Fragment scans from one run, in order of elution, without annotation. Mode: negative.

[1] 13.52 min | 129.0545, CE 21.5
       m/z  rel. int.
=====================
    75.975        144
    81.987        143
    85.028       1000
    99.924        337
   101.023        390
   129.054        264

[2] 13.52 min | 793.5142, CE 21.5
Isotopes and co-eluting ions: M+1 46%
       m/z  rel. int.
=====================
   116.999         11
   153.166         12
   197.841         10
   206.188         10
   330.074         10
   550.097         10
   793.515       1000

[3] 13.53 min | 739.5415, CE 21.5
       m/z  rel. int.
=====================
   140.011         23
   152.995         55
   241.217        194
   243.956         22
   277.217        146
   278.220        118
   279.233        625
   280.237        535
   281.248         55
   282.254         30
   287.287        411
   288.294         97
   377.211         37
   469.257         25
   476.279         33
   477.283         42
   739.534       1000

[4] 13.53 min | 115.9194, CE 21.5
       m/z  rel. int.
=====================
    99.924        124
   115.919       1000

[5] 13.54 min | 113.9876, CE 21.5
       m/z  rel. int.
=====================
    59.049         41
    68.994       1000
    69.998        917
    97.930        178
   113.988        152

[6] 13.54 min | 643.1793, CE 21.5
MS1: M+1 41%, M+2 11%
       m/z  rel. int.
=====================
   100.932        196
   115.919        451
   158.974       1000
   390.804         32
   393.896         30

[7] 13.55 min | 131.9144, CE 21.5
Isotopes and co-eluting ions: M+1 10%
       m/z  rel. int.
=====================
    99.924         63
   100.932         62
   115.919       1000

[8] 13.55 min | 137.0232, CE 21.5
       m/z  rel. int.
=====================
    54.941        130
    74.062        132
    93.033        943
   120.939        124
   137.023       1000

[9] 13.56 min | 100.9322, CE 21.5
       m/z  rel. int.
=====================
    70.557         31
   100.932       1000

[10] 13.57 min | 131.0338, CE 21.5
       m/z  rel. int.
=====================
    85.064        245
    87.044        426
    98.937         59
    99.924        194
   108.133         61
   113.023         86
   113.925       1000
   131.034        235

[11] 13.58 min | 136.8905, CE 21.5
       m/z  rel. int.
=====================
    93.033        328
   136.891       1000

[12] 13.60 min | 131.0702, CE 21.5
       m/z  rel. int.
=====================
    72.077         60
    79.095         58
    85.064        227
    87.044        586
    98.938         69
    99.925        344
   111.033         73
   113.023        140
   113.925       1000
   131.070        456

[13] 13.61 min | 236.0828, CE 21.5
       m/z  rel. int.
=====================
    91.930        288
   103.919        270
   107.925        178
   133.977         99
   145.929        143
   174.009        269
   176.025        818
   178.040       1000
   190.928        111
   236.083        253

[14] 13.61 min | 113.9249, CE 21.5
       m/z  rel. int.
=====================
    68.994        644
    69.998        660
    97.930        120
   113.925       1000

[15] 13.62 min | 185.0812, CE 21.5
       m/z  rel. int.
=====================
    50.025         63
    59.012         73
    69.909        236
    69.913        457
    97.064        104
   113.096         68
   125.096        228
   139.033         60
   140.899        453
   141.055         80
   141.091       1000
   156.894        884
   172.846         59
   185.081        716

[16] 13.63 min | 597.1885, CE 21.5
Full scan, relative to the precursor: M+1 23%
       m/z  rel. int.
=====================
    86.920         71
   100.932        133
   112.984        153
   115.919        467
   140.129         58
   145.016         55
   158.974       1000
   163.927         53
   331.247         61

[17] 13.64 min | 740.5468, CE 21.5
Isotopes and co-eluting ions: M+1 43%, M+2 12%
       m/z  rel. int.
=====================
   152.995         53
   241.217        218
   288.293        596
   377.210         47
   451.247         23
   469.257         33
   740.547       1000

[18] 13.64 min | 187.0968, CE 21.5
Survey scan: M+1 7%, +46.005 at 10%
       m/z  rel. int.
=====================
    59.012         16
   125.096        488
   126.099         17
   142.897         43
   143.070         16
   143.107         18
   143.898         67
   158.892         73
   159.893        113
   169.086         17
   187.097       1000

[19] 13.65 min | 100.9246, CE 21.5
       m/z  rel. int.
=====================
    71.000         73
   100.925       1000

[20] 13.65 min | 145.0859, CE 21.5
       m/z  rel. int.
=====================
    83.049         42
    99.080         38
    99.924         58
   100.932        567
   101.059         65
   101.932         37
   115.919       1000
   116.919        100
   116.927         46
   145.085         41

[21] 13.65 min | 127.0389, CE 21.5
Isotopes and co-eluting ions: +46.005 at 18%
       m/z  rel. int.
=====================
    71.013        291
    83.049       1000
   127.039        571

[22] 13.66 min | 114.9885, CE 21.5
       m/z  rel. int.
=====================
    68.994        187
    70.917         83
    97.930        118
    99.924       1000

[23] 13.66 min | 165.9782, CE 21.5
       m/z  rel. int.
=====================
   122.060         55
   165.978       1000

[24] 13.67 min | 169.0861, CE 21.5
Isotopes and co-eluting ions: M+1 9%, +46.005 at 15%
       m/z  rel. int.
=====================
    70.908        121
    70.912         54
    71.049        107
    97.064         44
   123.080         34
   125.059        111
   125.096       1000
   141.091         39
   169.086        457

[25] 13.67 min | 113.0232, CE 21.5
       m/z  rel. int.
=====================
    68.994       1000

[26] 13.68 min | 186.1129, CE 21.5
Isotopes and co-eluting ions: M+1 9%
       m/z  rel. int.
=====================
    97.064         23
   125.096        739
   142.897         63
   143.070         24
   158.892        116
   169.085         23
   186.113       1000

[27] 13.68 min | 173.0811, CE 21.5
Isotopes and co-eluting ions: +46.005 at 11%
       m/z  rel. int.
=====================
    57.033         20
    59.012         54
    99.924         91
   100.932         39
   111.080        591
   115.919         73
   116.927         98
   127.112         32
   129.054         25
   129.091         52
   129.878         37
   147.851         19
   155.142         22
   173.081       1000

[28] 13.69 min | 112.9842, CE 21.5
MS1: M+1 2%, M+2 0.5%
       m/z  rel. int.
=====================
    68.994       1000
   112.984        106

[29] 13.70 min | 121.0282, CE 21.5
       m/z  rel. int.
=====================
    80.035         23
    90.959         22
    94.028         73
   121.028       1000

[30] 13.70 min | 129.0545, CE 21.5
       m/z  rel. int.
=====================
    85.028       1000
    99.924        760
   101.023        459
   129.055        537

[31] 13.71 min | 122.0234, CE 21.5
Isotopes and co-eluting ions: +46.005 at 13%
       m/z  rel. int.
=====================
    70.911        217
    94.028        376
    98.135         38
   122.024       1000

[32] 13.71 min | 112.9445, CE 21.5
       m/z  rel. int.
=====================
    68.994       1000

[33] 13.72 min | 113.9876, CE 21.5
       m/z  rel. int.
=====================
    68.994       1000
    69.998        825
    97.930        228
   113.987        174

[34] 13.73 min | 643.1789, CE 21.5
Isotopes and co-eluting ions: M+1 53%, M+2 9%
       m/z  rel. int.
=====================
    71.032        100
   100.932        202
   115.919        526
   158.974       1000

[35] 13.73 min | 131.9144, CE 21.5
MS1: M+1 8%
       m/z  rel. int.
=====================
    99.924         71
   100.932         49
   115.919       1000

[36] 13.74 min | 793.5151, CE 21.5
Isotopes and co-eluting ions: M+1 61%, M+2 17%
       m/z  rel. int.
=====================
    74.048         17
   207.995         16
   619.865         18
   793.514       1000

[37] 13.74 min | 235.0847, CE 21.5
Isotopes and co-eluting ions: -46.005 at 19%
       m/z  rel. int.
=====================
    71.066       1000
    90.932        385
   102.932        246
   103.919        346
   106.927        242
   145.016        644
   146.959        646
   173.011        312
   178.040        179
   183.227        185
   195.142        176
   202.939        344

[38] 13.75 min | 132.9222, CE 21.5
       m/z  rel. int.
=====================
   100.932         76
   115.919       1000
   116.920         48
   132.922        175

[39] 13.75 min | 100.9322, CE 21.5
       m/z  rel. int.
=====================
    83.929          6
   100.932       1000

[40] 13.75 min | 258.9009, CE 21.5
       m/z  rel. int.
=====================
    99.924         42
   200.858       1000

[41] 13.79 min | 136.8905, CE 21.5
       m/z  rel. int.
=====================
    93.033        226
   109.029         40
   136.891       1000

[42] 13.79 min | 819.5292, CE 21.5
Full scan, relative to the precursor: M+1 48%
       m/z  rel. int.
=====================
    76.102         14
    91.062         52
   150.103         15
   220.273         17
   261.265         16
   371.923         13
   521.446         13
   581.133         14
   754.142         14
   819.530       1000

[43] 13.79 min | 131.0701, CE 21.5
       m/z  rel. int.
=====================
    85.064        291
    87.044        575
    99.924        385
   113.023        143
   113.925       1000
   131.070        518

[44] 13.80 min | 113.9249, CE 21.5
       m/z  rel. int.
=====================
    59.049         27
    68.994        651
    69.998        580
    70.028         27
    97.930        113
   113.925       1000

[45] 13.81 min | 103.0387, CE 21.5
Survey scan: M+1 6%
       m/z  rel. int.
=====================
    57.033       1000
    59.049        360
    67.093         97
   100.924        357
   103.038        370

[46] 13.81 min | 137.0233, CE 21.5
       m/z  rel. int.
=====================
    93.033        859
   137.023       1000

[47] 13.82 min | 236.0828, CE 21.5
       m/z  rel. int.
=====================
    91.930        268
   103.919        381
   145.929        172
   171.171        119
   174.009        323
   176.024        749
   178.040       1000
   190.928        161
   202.881        110
   214.933        122
   236.084        177

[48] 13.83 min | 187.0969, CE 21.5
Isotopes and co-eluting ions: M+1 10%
       m/z  rel. int.
=====================
    97.064         18
    99.924         23
   125.096        454
   126.099         33
   142.897         21
   143.898         34
   158.892         25
   159.893         44
   169.086         19
   187.097       1000

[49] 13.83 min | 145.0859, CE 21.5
       m/z  rel. int.
=====================
    83.049        114
    99.080         71
    99.924         58
   100.932        366
   101.059        100
   101.932         48
   115.919       1000
   116.919        109
   116.927         48
   145.086         98

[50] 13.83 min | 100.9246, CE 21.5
       m/z  rel. int.
=====================
    99.924        363
   100.925        314
   100.932       1000
   101.023         15

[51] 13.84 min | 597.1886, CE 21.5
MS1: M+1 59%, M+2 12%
       m/z  rel. int.
=====================
    59.051         39
    62.954         42
    69.034       1000
   100.932         69
   108.131         36
   112.984         66
   115.919        210
   158.975        539

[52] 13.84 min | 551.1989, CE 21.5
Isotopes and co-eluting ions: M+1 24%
       m/z  rel. int.
=====================
    68.994         95
    98.066         36
   112.984       1000
   536.633         37

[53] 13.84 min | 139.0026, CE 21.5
       m/z  rel. int.
=====================
    58.011        220
    96.958        257
   111.007       1000
   139.003        727

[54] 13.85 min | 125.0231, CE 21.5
       m/z  rel. int.
=====================
    80.002        192
    96.958        288
   125.023       1000

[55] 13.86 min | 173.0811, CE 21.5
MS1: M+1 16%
       m/z  rel. int.
=====================
    59.012         45
    66.931         20
    99.924         37
   111.080        557
   115.919         41
   116.927         62
   127.111         21
   129.090         30
   145.086         23
   155.070         27
   173.081       1000

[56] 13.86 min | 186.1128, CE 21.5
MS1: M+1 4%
       m/z  rel. int.
=====================
    59.012         19
    97.064         22
   125.050         22
   125.096        588
   142.094         25
   142.123         18
   142.897         33
   158.892         45
   169.086         29
   173.956         19
   186.113       1000

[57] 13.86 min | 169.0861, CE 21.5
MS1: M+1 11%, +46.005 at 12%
       m/z  rel. int.
=====================
    55.017         35
    71.012         31
    71.049         81
    88.880         34
    97.064         48
   125.059         68
   125.096       1000
   166.217         33
   169.086        429

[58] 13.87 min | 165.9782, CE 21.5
       m/z  rel. int.
=====================
    65.054         37
    77.942         45
   122.060         75
   127.169         42
   152.039         38
   165.978       1000

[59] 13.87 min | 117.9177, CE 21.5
       m/z  rel. int.
=====================
    99.924       1000
   100.925        129
   101.922         51
   117.918        424

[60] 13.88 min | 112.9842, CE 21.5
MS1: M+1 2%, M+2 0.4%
       m/z  rel. int.
=====================
    68.994       1000
   112.984         99

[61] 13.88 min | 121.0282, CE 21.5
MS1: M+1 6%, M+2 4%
       m/z  rel. int.
=====================
    57.707         27
    61.488         21
    63.272         26
    63.366         23
    67.822         24
    70.632         40
    70.636        122
    94.028         62
   121.028       1000

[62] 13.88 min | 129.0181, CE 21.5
       m/z  rel. int.
=====================
    63.025        247
    84.984        477
    85.028       1000
   101.023        325
   129.018        566

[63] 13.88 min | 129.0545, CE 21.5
       m/z  rel. int.
=====================
    84.984        193
    85.028       1000
   101.023        395
   129.055        529

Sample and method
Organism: Solanum lycopersicum
Instrument: Thermo Q Exactive Plus Orbitrap
Method: C30 reversed phase, negative mode
Treatment: hypoxia (48 h waterlogging)
Material: roots
Strain: Moneymaker
Extract: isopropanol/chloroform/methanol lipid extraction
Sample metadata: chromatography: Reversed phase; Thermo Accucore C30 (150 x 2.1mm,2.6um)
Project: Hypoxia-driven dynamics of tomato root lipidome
